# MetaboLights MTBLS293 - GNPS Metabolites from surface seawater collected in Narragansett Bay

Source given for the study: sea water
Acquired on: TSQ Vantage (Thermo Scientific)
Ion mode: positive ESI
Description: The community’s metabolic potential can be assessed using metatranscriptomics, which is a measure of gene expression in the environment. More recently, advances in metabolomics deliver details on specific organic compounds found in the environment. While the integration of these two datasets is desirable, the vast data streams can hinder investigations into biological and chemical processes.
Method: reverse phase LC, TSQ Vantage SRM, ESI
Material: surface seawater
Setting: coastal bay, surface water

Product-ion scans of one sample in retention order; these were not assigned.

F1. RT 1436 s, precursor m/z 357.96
358.32 [26%]  341.10 [3%]  340.16 [9%]  339.22 [13%]  334.99 [2%]  316.94 [100%]  315.18 [3%]  301.15 [13%]  287.10 [3%]  277.08 [2%]  275.18 [2%]  197.10 [5%]

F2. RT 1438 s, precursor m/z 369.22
369.36 [15%]  353.14 [2%]  352.15 [8%]  351.29 [21%]  350.47 [5%]  340.66 [5%]  328.01 [4%]  327.08 [100%]  324.15 [3%]  312.97 [4%]  311.19 [4%]  286.43 [3%]  268.90 [5%]  257.32 [5%]  234.14 [2%]  225.89 [3%]  201.10 [4%]  121.05 [2%]

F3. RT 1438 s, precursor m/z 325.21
325.32 [10%]  307.19 [8%]  283.21 [4%]  269.13 [100%]  268.14 [24%]  265.19 [9%]

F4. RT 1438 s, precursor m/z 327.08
327.01 [100%]  309.12 [30%]  299.31 [9%]  291.34 [4%]  285.22 [4%]  281.14 [5%]  270.24 [10%]  269.23 [9%]  250.97 [4%]  243.16 [6%]  235.40 [4%]  234.03 [3%]  233.07 [23%]  229.17 [10%]  228.11 [9%]  215.06 [28%]  153.02 [9%]  128.96 [3%]

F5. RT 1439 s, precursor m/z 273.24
273.10 [18%]  256.11 [5%]  255.15 [51%]  241.13 [7%]  237.13 [13%]  232.38 [5%]  231.07 [20%]  228.97 [15%]  227.93 [100%]  226.63 [3%]  217.16 [5%]  215.06 [6%]  190.32 [3%]  175.17 [3%]  171.18 [20%]  157.11 [8%]  149.05 [5%]  134.93 [10%]

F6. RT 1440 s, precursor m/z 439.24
439.48 [26%]  421.03 [37%]  420.26 [13%]  411.34 [7%]  406.97 [8%]  402.78 [6%]  385.36 [7%]  382.97 [12%]  380.43 [11%]  319.07 [14%]  312.95 [8%]  275.22 [100%]  272.24 [8%]  236.98 [7%]  217.14 [10%]  210.12 [8%]  194.91 [8%]  187.24 [7%]

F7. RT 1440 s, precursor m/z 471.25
471.38 [22%]  461.86 [11%]  454.22 [21%]  453.35 [9%]  452.46 [8%]  448.07 [18%]  429.85 [83%]  427.19 [7%]  426.19 [10%]  425.11 [9%]  415.14 [6%]  412.74 [12%]  337.43 [9%]  227.45 [9%]  217.87 [100%]  210.93 [6%]  176.85 [11%]  169.19 [8%]

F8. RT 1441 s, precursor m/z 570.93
555.23 [5%]  554.43 [12%]  537.21 [4%]  536.25 [5%]  522.18 [4%]  519.30 [3%]  515.39 [12%]  512.79 [7%]  482.27 [4%]  425.17 [13%]  411.09 [4%]  410.22 [4%]  359.73 [3%]  318.94 [100%]  317.79 [19%]  316.96 [28%]  248.88 [6%]  183.08 [3%]

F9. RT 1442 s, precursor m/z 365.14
365.07 [100%]  350.24 [32%]  348.84 [28%]  347.11 [65%]  346.01 [77%]  321.83 [51%]  319.23 [69%]  308.27 [95%]  285.50 [50%]  267.40 [34%]  260.91 [31%]  255.14 [32%]  245.30 [61%]  242.91 [97%]  215.19 [32%]  168.91 [55%]  153.24 [53%]  151.25 [28%]

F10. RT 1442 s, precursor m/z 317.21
317.25 [72%]  302.12 [12%]  299.85 [16%]  299.13 [100%]  288.24 [8%]  281.29 [15%]  271.08 [9%]  263.12 [15%]  257.13 [7%]  247.21 [7%]  243.20 [9%]  235.08 [9%]  231.14 [17%]  217.42 [12%]  186.89 [8%]  148.93 [12%]  137.01 [8%]  125.02 [7%]

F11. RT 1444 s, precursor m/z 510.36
493.14 [53%]  478.27 [22%]  474.10 [100%]  451.26 [22%]  450.32 [19%]  446.17 [45%]  429.25 [56%]  423.13 [29%]  411.01 [39%]  387.51 [28%]  367.41 [51%]  365.06 [29%]  364.25 [15%]  331.24 [47%]  307.21 [42%]  267.13 [23%]  234.90 [29%]  169.07 [17%]

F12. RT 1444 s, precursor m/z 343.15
343.42 [23%]  331.51 [7%]  326.16 [7%]  325.20 [100%]  307.40 [15%]  301.28 [13%]  286.03 [9%]  273.10 [8%]  265.31 [16%]  246.72 [7%]  231.23 [8%]  220.73 [7%]  219.45 [8%]  217.09 [6%]  212.97 [9%]  191.41 [9%]  188.17 [11%]  162.99 [88%]

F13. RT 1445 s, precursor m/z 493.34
493.48 [100%]  474.43 [24%]  447.95 [56%]  447.07 [24%]  442.22 [19%]  437.04 [12%]  433.23 [18%]  420.24 [15%]  412.51 [20%]  411.40 [42%]  394.40 [16%]  341.11 [18%]  332.02 [21%]  311.18 [15%]  309.06 [19%]  297.16 [28%]  284.57 [33%]  184.95 [13%]

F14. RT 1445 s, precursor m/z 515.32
515.41 [98%]  497.07 [100%]  478.94 [45%]  468.83 [15%]  459.36 [21%]  449.28 [16%]  441.05 [30%]  434.23 [17%]  432.20 [16%]  424.23 [14%]  378.76 [12%]  335.20 [25%]  331.18 [22%]  325.29 [15%]  308.17 [17%]  283.17 [22%]  233.43 [35%]  220.96 [14%]

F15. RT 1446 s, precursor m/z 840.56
840.59 [66%]  823.08 [24%]  822.57 [100%]  822.03 [2%]  780.54 [2%]  765.30 [2%]  614.31 [5%]  528.31 [4%]  518.16 [3%]  512.44 [3%]  494.39 [7%]

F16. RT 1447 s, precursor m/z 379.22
379.38 [66%]  362.08 [37%]  361.03 [100%]  352.43 [16%]  349.46 [10%]  343.42 [8%]  337.91 [12%]  337.16 [23%]  322.22 [11%]  280.25 [8%]  279.12 [46%]  263.35 [11%]  257.31 [14%]  254.07 [10%]  222.92 [14%]  200.29 [9%]  133.05 [12%]  127.16 [9%]

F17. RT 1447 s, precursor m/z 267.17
267.29 [5%]  249.15 [13%]  211.03 [15%]  185.11 [100%]  161.05 [5%]  147.04 [2%]  82.91 [4%]

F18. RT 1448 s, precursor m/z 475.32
475.35 [100%]  458.43 [2%]  457.30 [21%]  439.22 [4%]  433.58 [3%]  432.44 [3%]  431.34 [3%]  417.32 [6%]  415.02 [10%]  414.32 [6%]  413.34 [2%]  402.77 [3%]  394.11 [4%]  392.47 [5%]  377.15 [3%]  362.32 [2%]  313.42 [5%]  291.68 [5%]

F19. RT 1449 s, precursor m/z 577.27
559.23 [100%]  558.51 [26%]  556.97 [6%]  517.24 [7%]  516.69 [8%]  513.30 [6%]  502.36 [4%]  491.80 [5%]  475.33 [5%]  473.15 [7%]  445.83 [9%]  387.35 [5%]  351.27 [27%]  333.17 [9%]  320.90 [4%]  259.25 [12%]  247.39 [4%]  240.96 [25%]

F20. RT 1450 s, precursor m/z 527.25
527.56 [32%]  518.39 [31%]  511.34 [12%]  509.24 [36%]  508.68 [20%]  503.54 [20%]  497.14 [20%]  468.22 [39%]  467.29 [15%]  445.31 [14%]  444.43 [14%]  438.17 [15%]  411.10 [21%]  373.31 [24%]  351.24 [11%]  319.04 [18%]  301.08 [100%]  209.22 [39%]

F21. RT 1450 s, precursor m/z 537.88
529.21 [89%]  520.40 [13%]  519.80 [18%]  519.19 [52%]  507.15 [20%]  480.16 [27%]  478.64 [17%]  477.80 [16%]  477.18 [100%]  449.39 [11%]  442.72 [13%]  435.06 [12%]  417.75 [13%]  411.06 [17%]  397.37 [12%]  296.26 [13%]  224.99 [24%]  188.88 [18%]

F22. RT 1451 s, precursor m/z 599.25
581.16 [100%]  580.47 [2%]  578.43 [7%]  563.20 [2%]  562.38 [5%]  560.64 [3%]  553.18 [5%]  545.00 [2%]  542.96 [4%]  535.00 [2%]  516.50 [3%]  469.51 [4%]  445.14 [2%]  373.22 [64%]  348.35 [4%]  340.95 [18%]  204.00 [4%]

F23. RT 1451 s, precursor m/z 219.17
219.12 [79%]  204.11 [3%]  203.09 [75%]  201.12 [4%]  191.13 [3%]  177.97 [13%]  177.09 [20%]  175.27 [4%]  163.06 [100%]  161.12 [11%]  148.95 [5%]  145.00 [10%]  134.94 [23%]  133.10 [6%]  123.05 [5%]  121.08 [5%]  119.03 [5%]  105.12 [3%]

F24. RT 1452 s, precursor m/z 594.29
577.18 [87%]  576.31 [7%]  564.45 [14%]  563.06 [4%]  559.16 [100%]  552.74 [6%]  548.47 [7%]  541.29 [10%]  513.81 [18%]  512.51 [11%]  469.42 [6%]  452.39 [5%]  351.34 [29%]  281.54 [3%]  267.07 [8%]  265.32 [7%]  259.25 [30%]  241.03 [26%]

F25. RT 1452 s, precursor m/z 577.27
561.13 [6%]  560.15 [100%]  559.21 [94%]  548.09 [5%]  543.70 [7%]  541.29 [6%]  479.28 [6%]  469.14 [5%]  388.52 [5%]  352.41 [34%]  351.15 [47%]  334.39 [12%]  297.24 [7%]  260.11 [11%]  251.30 [5%]  244.12 [6%]  242.25 [5%]  241.32 [14%]

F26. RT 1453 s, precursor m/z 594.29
594.47 [15%]  578.30 [45%]  577.05 [13%]  560.20 [100%]  559.27 [8%]  535.20 [7%]  523.33 [11%]  521.25 [10%]  512.38 [71%]  478.93 [7%]  470.05 [9%]  426.30 [9%]  423.25 [6%]  375.17 [6%]  352.62 [26%]  351.21 [6%]  334.28 [37%]  259.40 [31%]

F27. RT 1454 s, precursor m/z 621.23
621.18 [39%]  603.22 [25%]  602.56 [13%]  591.17 [16%]  585.39 [40%]  505.10 [8%]  473.41 [8%]  419.15 [8%]  416.97 [8%]  389.53 [14%]  345.05 [100%]  315.07 [8%]  309.16 [11%]  288.97 [33%]  271.00 [78%]  252.85 [14%]  229.19 [20%]  198.84 [23%]

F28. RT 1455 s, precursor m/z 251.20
251.08 [31%]  236.22 [9%]  233.17 [50%]  230.72 [6%]  223.21 [7%]  215.10 [4%]  209.10 [14%]  194.85 [41%]  193.14 [15%]  192.12 [6%]  185.03 [100%]  177.19 [5%]  171.24 [6%]  159.19 [16%]  151.30 [5%]  139.00 [93%]  137.01 [79%]  131.02 [7%]

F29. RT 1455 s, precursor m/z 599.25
582.22 [100%]  581.22 [24%]  570.72 [4%]  556.62 [4%]  505.51 [3%]  502.24 [2%]  476.32 [7%]  374.29 [39%]  373.19 [44%]  361.57 [6%]  342.06 [7%]  341.16 [5%]  250.12 [3%]  249.04 [2%]

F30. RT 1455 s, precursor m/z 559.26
541.83 [37%]  541.32 [52%]  537.98 [40%]  531.03 [34%]  459.26 [14%]  442.28 [18%]  421.05 [20%]  333.26 [29%]  315.45 [28%]  289.36 [18%]  269.41 [19%]  259.16 [89%]  241.21 [100%]  231.35 [52%]  213.12 [15%]  199.17 [29%]  185.34 [16%]  171.25 [15%]
